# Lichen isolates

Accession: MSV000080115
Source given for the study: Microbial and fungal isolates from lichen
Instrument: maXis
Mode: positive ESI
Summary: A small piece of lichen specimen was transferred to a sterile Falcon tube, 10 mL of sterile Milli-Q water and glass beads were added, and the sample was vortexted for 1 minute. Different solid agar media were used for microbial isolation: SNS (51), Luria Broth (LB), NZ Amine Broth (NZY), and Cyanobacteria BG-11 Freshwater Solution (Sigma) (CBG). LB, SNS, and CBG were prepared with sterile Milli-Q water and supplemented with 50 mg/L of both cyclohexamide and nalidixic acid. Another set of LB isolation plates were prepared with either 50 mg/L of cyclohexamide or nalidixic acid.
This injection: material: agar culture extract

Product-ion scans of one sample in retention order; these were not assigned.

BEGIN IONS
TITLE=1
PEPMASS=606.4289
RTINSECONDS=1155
80.079 44
149.123 42
150.126 46
151.132 39
173.079 95
188.096 63
221.130 41
262.128 45
264.239 37
283.260 45
323.172 43
349.126 50
396.000 40
400.991 50
409.299 46
445.671 41
456.293 42
479.447 44
517.322 51
559.330 41
560.395 47
571.517 41
586.496 43
597.843 41
603.415 100
604.345 41
604.422 96
604.862 39
END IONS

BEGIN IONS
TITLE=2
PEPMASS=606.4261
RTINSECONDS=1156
149.042 36
174.083 32
206.190 27
223.096 35
247.017 32
257.783 27
261.136 27
304.970 29
310.305 36
348.331 27
441.299 27
455.280 33
456.292 42
477.317 29
494.479 29
501.229 28
510.257 30
526.464 28
541.355 26
555.772 34
557.492 26
571.492 26
595.942 28
603.340 46
603.399 100
603.498 38
603.941 37
604.342 34
END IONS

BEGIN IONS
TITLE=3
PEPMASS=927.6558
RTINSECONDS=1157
95.083 64
173.079 56
217.098 69
235.011 53
261.129 54
262.134 54
321.939 54
336.115 62
336.181 63
339.179 65
347.195 49
353.202 78
413.238 57
467.373 49
483.337 51
506.465 70
512.358 58
512.412 54
514.320 49
713.564 51
869.731 64
923.016 100
924.610 51
924.760 83
924.773 53
924.798 59
925.616 58
925.795 70
END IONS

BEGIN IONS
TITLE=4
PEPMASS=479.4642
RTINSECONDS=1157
102.988 15
125.109 22
141.012 17
209.917 16
213.092 16
225.147 20
227.158 16
321.328 46
322.324 21
346.103 15
371.167 17
373.333 16
381.296 18
382.397 15
396.814 16
421.368 33
423.371 22
439.329 16
441.297 61
447.337 16
449.343 22
461.427 100
462.372 15
462.428 55
463.433 17
464.412 16
468.813 17
477.231 24
END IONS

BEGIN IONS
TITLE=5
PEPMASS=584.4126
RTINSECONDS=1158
173.085 46
224.150 58
261.121 37
287.160 46
311.299 40
352.321 55
354.195 41
381.316 45
416.348 52
443.341 44
472.782 48
479.356 41
504.046 37
507.206 54
518.514 37
526.297 38
535.800 55
548.152 40
563.633 44
577.399 40
581.286 35
581.458 39
581.913 37
582.270 34
582.413 100
582.484 45
582.547 38
END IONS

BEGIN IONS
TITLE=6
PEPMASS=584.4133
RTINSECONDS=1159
133.086 29
156.177 33
171.139 41
173.079 41
177.117 34
189.143 43
217.106 35
297.284 31
300.122 29
305.166 33
317.286 33
357.334 38
383.301 32
433.326 32
433.720 30
537.359 29
541.450 27
542.469 29
556.178 33
564.082 43
573.375 29
573.899 32
581.414 28
581.463 31
581.915 100
582.405 35
582.792 40
582.880 38
END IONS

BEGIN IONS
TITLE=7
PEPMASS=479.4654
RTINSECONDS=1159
107.086 25
125.107 20
163.156 19
183.237 20
193.828 20
225.140 37
227.140 19
315.159 21
321.324 74
322.334 30
351.235 22
356.725 20
363.261 20
369.742 24
380.186 19
387.826 24
402.795 24
406.258 20
411.441 22
421.345 35
423.370 41
441.304 54
442.294 32
461.425 100
462.431 70
476.300 22
477.288 31
477.318 30
END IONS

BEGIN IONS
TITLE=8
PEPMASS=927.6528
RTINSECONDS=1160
167.058 43
173.071 44
175.950 40
207.092 37
222.957 41
252.117 40
261.120 41
261.156 41
278.069 40
302.204 41
395.241 40
430.067 41
487.970 46
497.259 41
511.459 38
585.322 38
591.462 42
593.715 46
606.126 45
747.981 41
787.445 46
891.966 38
923.011 100
923.505 42
923.994 51
925.596 63
925.766 38
925.824 70
END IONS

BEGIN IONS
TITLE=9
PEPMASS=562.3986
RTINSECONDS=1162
95.097 20
173.077 20
199.128 20
200.059 27
225.072 21
300.311 21
311.334 18
313.275 18
342.694 30
359.199 18
391.228 21
393.416 23
427.451 21
455.346 15
507.372 28
547.473 17
559.125 22
559.391 100
559.513 85
559.869 32
560.380 44
560.513 16
560.594 21
560.834 21
560.891 23
END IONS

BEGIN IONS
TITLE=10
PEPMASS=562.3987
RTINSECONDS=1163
118.037 36
133.089 38
137.135 36
144.080 41
147.132 46
158.106 32
188.110 30
191.067 36
250.150 28
282.285 33
343.737 32
371.163 29
386.436 33
399.347 35
429.317 31
456.281 29
462.252 28
551.373 69
555.249 28
556.577 30
559.381 100
559.421 44
559.502 76
559.855 36
560.402 83
560.475 58
560.508 45
560.885 28
END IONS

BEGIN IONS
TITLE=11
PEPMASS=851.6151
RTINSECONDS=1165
141.139 74
181.028 81
219.095 82
230.986 79
328.919 100
335.218 70
365.209 68
366.263 65
379.250 79
420.328 72
443.204 67
444.290 70
453.147 77
464.942 68
491.003 77
492.985 67
542.449 74
591.433 65
599.499 68
713.587 67
755.609 67
793.801 67
800.719 67
827.006 81
837.836 65
847.648 72
848.712 72
849.529 75
END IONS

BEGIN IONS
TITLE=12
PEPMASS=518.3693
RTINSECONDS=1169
114.092 36
210.041 41
223.206 40
238.254 51
250.206 48
270.079 44
276.140 36
278.215 49
290.134 38
293.135 50
300.231 48
301.139 39
313.296 41
324.763 43
395.209 49
396.242 41
462.401 45
476.275 45
493.662 70
495.835 39
498.325 38
502.220 55
507.348 43
508.340 38
515.365 100
515.458 64
516.279 47
516.359 95
END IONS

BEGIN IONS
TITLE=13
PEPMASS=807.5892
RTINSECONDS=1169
146.121 78
146.987 91
163.148 69
165.088 89
212.013 67
217.032 85
222.075 96
255.154 83
325.887 70
347.214 74
347.273 69
371.420 70
383.206 100
392.220 78
463.338 72
508.537 76
587.283 98
620.453 81
663.574 89
694.524 76
710.640 80
713.167 69
736.448 69
743.464 74
765.935 70
804.568 76
804.853 98
805.423 83
END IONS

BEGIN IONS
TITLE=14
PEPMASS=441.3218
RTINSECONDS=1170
107.081 54
173.071 69
189.009 68
213.153 57
225.128 60
228.098 65
267.153 51
315.165 57
339.250 50
357.141 51
359.358 38
364.054 64
384.318 63
385.110 49
399.247 50
404.898 53
409.464 63
415.085 49
421.356 100
423.345 69
438.235 90
438.410 53
438.787 65
439.254 83
439.304 53
439.363 40
439.403 94
END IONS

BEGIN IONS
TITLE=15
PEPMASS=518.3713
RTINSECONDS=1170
98.988 44
133.865 28
149.103 31
173.066 45
210.122 29
217.096 29
243.151 28
280.296 43
311.161 33
335.237 35
342.262 32
385.255 33
420.345 33
431.166 34
441.281 42
475.264 41
478.321 40
507.351 43
507.402 40
507.834 31
507.869 31
508.254 37
515.361 73
515.698 37
515.870 30
516.368 100
END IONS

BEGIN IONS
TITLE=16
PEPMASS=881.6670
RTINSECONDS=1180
93.874 85
164.967 54
217.103 100
283.266 72
381.338 58
423.255 69
478.388 57
576.269 76
674.130 61
796.584 63
839.674 54
862.755 54
865.715 63
877.673 60
879.693 90
879.780 43
END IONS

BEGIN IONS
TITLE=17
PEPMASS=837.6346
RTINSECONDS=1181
173.080 100
218.101 45
302.920 65
330.028 45
345.281 45
407.196 45
417.318 50
421.227 53
422.244 51
455.243 50
465.294 56
465.358 54
487.209 50
521.181 69
539.801 88
543.321 53
582.479 50
583.425 53
583.478 51
639.505 53
649.884 49
672.488 50
700.578 53
773.654 51
778.681 53
826.417 64
835.632 49
835.763 50
END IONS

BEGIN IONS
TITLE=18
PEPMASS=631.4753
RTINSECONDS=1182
158.960 71
173.079 51
305.159 68
320.320 90
330.237 67
413.202 65
443.313 56
461.011 64
481.017 71
487.051 60
517.209 56
534.455 65
538.387 86
569.520 60
586.444 60
628.407 78
628.460 97
628.685 68
628.879 83
629.415 60
629.488 90
629.523 100
629.575 43
629.928 64
END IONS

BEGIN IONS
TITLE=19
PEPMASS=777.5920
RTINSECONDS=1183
118.124 42
121.103 29
145.051 29
165.144 29
207.084 35
217.094 29
219.216 29
226.953 31
243.080 29
283.193 47
299.249 72
299.928 35
305.869 42
311.265 100
317.272 43
345.196 35
429.337 32
473.319 32
495.285 82
496.288 37
497.292 32
538.900 29
578.490 32
592.479 32
714.683 32
730.632 31
735.979 34
755.774 32
END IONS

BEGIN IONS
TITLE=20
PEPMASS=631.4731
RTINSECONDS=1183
156.991 65
173.082 83
186.117 65
198.048 63
213.103 57
217.097 59
226.948 71
279.232 59
355.211 59
361.242 60
362.900 73
376.265 83
447.282 68
450.407 78
473.357 57
478.383 100
551.414 87
552.321 62
557.807 81
564.322 90
569.502 71
592.407 57
617.532 73
625.282 59
627.907 57
628.406 62
629.010 63
629.393 83
END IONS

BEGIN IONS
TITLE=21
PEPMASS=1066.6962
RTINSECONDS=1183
173.131 43
197.978 33
214.049 31
273.192 43
361.181 49
420.329 31
421.243 37
429.214 51
436.356 36
440.335 33
446.912 35
498.898 42
537.183 36
572.350 36
640.372 36
699.484 36
723.302 36
832.270 40
913.571 33
921.499 36
1036.683 31
1058.673 100
1059.161 39
1059.668 78
1059.742 32
1061.660 43
1062.687 39
1064.882 33
END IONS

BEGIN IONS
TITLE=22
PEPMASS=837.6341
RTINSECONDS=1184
153.135 42
160.099 40
173.076 83
175.078 43
197.931 42
220.113 42
223.995 61
226.955 46
233.081 57
236.984 52
301.088 43
402.176 39
404.302 43
409.320 47
429.206 100
441.287 41
553.389 50
560.504 51
573.356 47
576.267 40
600.261 52
652.013 40
749.915 43
777.658 66
777.702 48
781.526 42
827.684 40
834.773 42
END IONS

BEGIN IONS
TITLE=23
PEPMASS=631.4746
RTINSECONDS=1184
123.083 60
129.989 69
173.082 68
174.086 56
178.090 51
180.103 60
185.116 73
217.098 59
294.931 55
322.329 53
329.104 55
399.276 53
417.226 61
446.795 47
455.303 47
476.259 53
478.790 55
496.896 60
562.377 60
565.259 49
586.416 48
609.439 67
610.412 48
615.591 69
621.804 51
627.504 51
628.396 44
629.488 100
END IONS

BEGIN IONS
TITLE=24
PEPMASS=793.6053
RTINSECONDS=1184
129.991 85
163.112 76
173.077 72
191.108 65
200.944 72
261.130 72
283.988 76
373.171 87
389.195 74
401.215 69
441.312 74
447.279 67
462.384 81
462.440 67
492.359 87
492.407 80
499.379 67
549.351 76
552.303 91
586.305 72
676.112 85
686.148 70
703.042 80
773.086 80
790.498 100
791.713 87
791.797 80
791.998 70
END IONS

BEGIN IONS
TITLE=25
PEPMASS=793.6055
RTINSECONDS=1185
217.111 55
266.292 44
269.004 64
274.114 48
276.952 45
297.819 46
302.924 45
356.721 56
361.257 61
369.073 50
385.122 46
387.238 44
389.945 48
390.295 54
413.328 55
437.246 45
443.297 48
618.542 57
649.647 51
679.688 55
723.736 49
735.509 57
739.266 56
777.608 45
789.636 46
791.416 100
791.578 49
791.741 62
END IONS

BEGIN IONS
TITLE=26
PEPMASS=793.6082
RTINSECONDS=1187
173.082 98
187.117 98
217.106 88
261.127 100
299.256 90
302.235 82
313.236 75
371.098 98
371.164 94
375.207 76
393.230 76
419.000 78
429.222 84
459.350 94
477.097 75
521.868 76
550.293 96
553.599 75
607.013 80
616.494 86
692.516 76
725.648 75
732.775 86
741.870 88
754.740 75
787.288 96
789.848 96
791.863 82
END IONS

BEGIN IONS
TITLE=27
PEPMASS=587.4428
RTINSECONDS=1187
147.125 50
173.079 93
182.999 50
187.120 58
217.109 51
234.865 49
265.967 58
278.225 51
281.184 68
329.249 55
354.975 66
366.168 69
415.357 61
421.476 59
437.054 65
453.690 53
455.341 53
477.814 53
525.229 48
529.383 54
541.963 56
566.816 51
572.531 58
583.628 55
584.373 58
585.283 58
585.370 100
585.439 61
END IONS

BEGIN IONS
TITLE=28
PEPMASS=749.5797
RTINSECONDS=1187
75.926 77
134.999 69
177.164 66
217.103 62
225.197 84
226.954 83
227.215 84
241.051 62
242.934 70
243.937 81
307.151 62
347.893 67
393.273 77
423.313 69
423.370 72
456.454 83
483.325 62
496.829 66
497.264 64
507.143 62
508.946 62
637.424 70
686.001 66
714.641 62
723.050 100
723.826 66
727.724 67
747.497 62
END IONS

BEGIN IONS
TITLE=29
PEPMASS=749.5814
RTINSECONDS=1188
120.985 51
166.133 85
178.172 56
197.058 53
217.109 52
238.915 53
333.297 52
406.943 49
431.257 52
438.028 53
445.277 53
453.779 67
458.353 59
501.195 63
547.798 63
575.464 49
667.677 55
673.201 59
679.116 100
683.595 51
712.748 55
727.692 53
735.660 49
745.245 49
745.408 53
745.526 59
746.441 55
747.007 57
END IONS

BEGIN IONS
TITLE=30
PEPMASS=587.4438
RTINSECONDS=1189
129.991 54
173.081 59
184.883 46
189.036 46
255.930 48
268.309 44
273.014 50
280.043 55
311.811 59
332.785 43
347.251 45
358.938 48
373.098 45
391.905 43
434.810 56
450.969 48
455.315 100
469.356 45
494.263 49
503.197 49
517.205 50
540.005 71
544.421 43
561.833 45
566.802 60
584.383 46
585.374 43
585.529 34
END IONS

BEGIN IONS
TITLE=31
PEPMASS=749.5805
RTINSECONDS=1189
107.973 96
117.090 78
125.091 85
158.975 87
210.029 93
217.117 81
226.938 78
252.987 74
254.950 74
345.884 72
349.167 76
367.704 74
368.957 85
370.936 74
394.975 72
458.135 72
523.760 80
524.836 83
547.345 100
549.345 91
559.900 80
601.879 91
617.497 80
634.878 80
710.395 85
735.059 81
745.983 81
747.720 80
END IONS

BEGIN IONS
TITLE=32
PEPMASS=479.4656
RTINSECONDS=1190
135.003 26
136.115 32
139.094 27
141.127 24
161.009 22
182.088 27
203.968 26
217.105 24
226.150 28
226.199 25
254.937 27
259.101 23
306.889 30
317.955 22
321.324 49
323.330 25
357.713 25
411.981 24
421.348 60
422.361 24
423.379 26
431.297 26
441.296 25
461.327 33
461.426 100
462.430 59
477.308 29
477.422 45
END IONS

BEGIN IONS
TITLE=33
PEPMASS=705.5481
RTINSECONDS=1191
66.986 31
80.047 37
127.900 28
158.961 49
173.010 29
173.078 27
179.180 36
197.976 32
217.102 26
218.918 30
226.952 100
247.834 31
252.825 38
294.920 29
294.950 28
301.121 25
315.140 36
430.911 53
501.001 30
563.507 53
619.525 29
642.350 27
664.116 27
669.960 29
671.610 30
678.534 29
703.425 27
703.461 60
END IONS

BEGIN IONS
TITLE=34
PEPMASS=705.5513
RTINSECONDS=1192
173.121 23
224.168 21
226.960 49
255.968 20
277.172 24
282.935 23
294.923 20
299.008 21
299.935 25
309.958 23
325.897 22
362.927 56
401.357 27
405.142 22
430.917 100
445.940 20
471.215 20
500.869 24
537.533 24
556.796 25
566.883 20
567.347 23
567.892 26
572.935 24
636.473 23
667.573 23
701.597 27
703.442 24
END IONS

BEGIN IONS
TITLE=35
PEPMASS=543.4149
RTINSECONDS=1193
128.949 63
146.111 75
173.076 55
258.186 74
270.281 48
300.267 49
302.938 71
325.172 52
337.138 55
338.154 53
353.139 63
391.321 70
409.247 62
434.158 62
441.309 44
442.306 62
442.873 74
466.901 52
469.355 100
473.084 58
476.201 51
479.264 49
490.654 53
523.472 55
539.708 52
540.348 56
540.818 75
541.346 53
END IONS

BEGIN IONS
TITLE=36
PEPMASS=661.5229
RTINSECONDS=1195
150.973 56
158.964 100
165.126 79
175.040 59
217.106 63
224.105 90
242.927 56
245.104 63
285.004 66
323.251 74
426.196 54
472.271 72
486.906 60
489.435 69
499.801 71
522.891 72
554.685 66
560.475 68
607.813 71
624.993 60
626.855 56
648.546 69
651.459 59
654.291 65
657.885 56
658.355 62
658.396 56
658.534 59
END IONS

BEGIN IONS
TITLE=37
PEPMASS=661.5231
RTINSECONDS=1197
158.966 100
217.104 57
217.132 71
221.977 90
226.954 66
232.984 66
239.974 68
265.955 59
283.792 60
302.224 82
305.005 60
306.892 57
318.005 66
320.056 66
329.240 69
352.343 88
422.408 60
440.242 82
460.882 59
478.932 56
505.359 57
530.780 59
592.497 62
616.656 57
625.679 63
637.453 57
657.751 60
659.404 81
END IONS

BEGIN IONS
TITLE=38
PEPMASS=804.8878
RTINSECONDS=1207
66.882 8
118.904 7
158.963 14
184.040 7
226.951 100
227.952 11
228.964 6
240.131 6
241.008 6
294.937 10
310.926 7
362.927 32
430.915 43
452.330 8
465.221 9
499.915 9
528.491 7
566.885 11
574.289 7
634.858 10
651.870 6
669.166 6
702.857 14
761.425 6
777.779 6
786.758 6
802.258 6
802.889 6
END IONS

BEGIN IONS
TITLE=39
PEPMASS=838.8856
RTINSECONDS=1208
86.958 3
136.078 3
158.964 14
173.071 3
214.207 3
217.109 3
226.951 100
227.955 10
228.963 3
278.215 3
294.938 5
362.927 22
363.930 6
430.912 31
436.339 4
437.179 3
441.296 3
498.899 15
499.896 4
565.139 4
566.890 27
568.896 4
574.318 3
634.877 14
702.867 21
703.874 9
704.884 4
770.853 4
END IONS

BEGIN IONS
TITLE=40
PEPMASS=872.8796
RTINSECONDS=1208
158.963 34
204.093 11
226.951 100
249.158 8
294.938 21
295.202 8
355.139 9
355.286 9
362.925 32
363.082 11
430.914 50
441.294 20
455.311 9
456.305 12
465.212 12
466.226 8
472.288 11
498.894 20
566.881 20
634.869 13
702.843 8
711.096 8
737.164 12
738.972 8
770.839 10
804.339 10
825.250 8
838.847 13
END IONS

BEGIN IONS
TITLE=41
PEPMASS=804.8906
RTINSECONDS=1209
158.964 25
172.870 7
208.159 5
212.866 5
226.951 100
227.951 12
242.927 7
272.846 6
294.935 11
362.927 35
363.927 6
364.928 8
430.912 24
431.913 7
439.258 5
498.909 21
499.901 8
509.714 5
566.893 12
634.863 17
669.184 7
702.855 14
738.474 6
761.485 5
770.858 10
771.840 5
778.273 5
802.948 5
END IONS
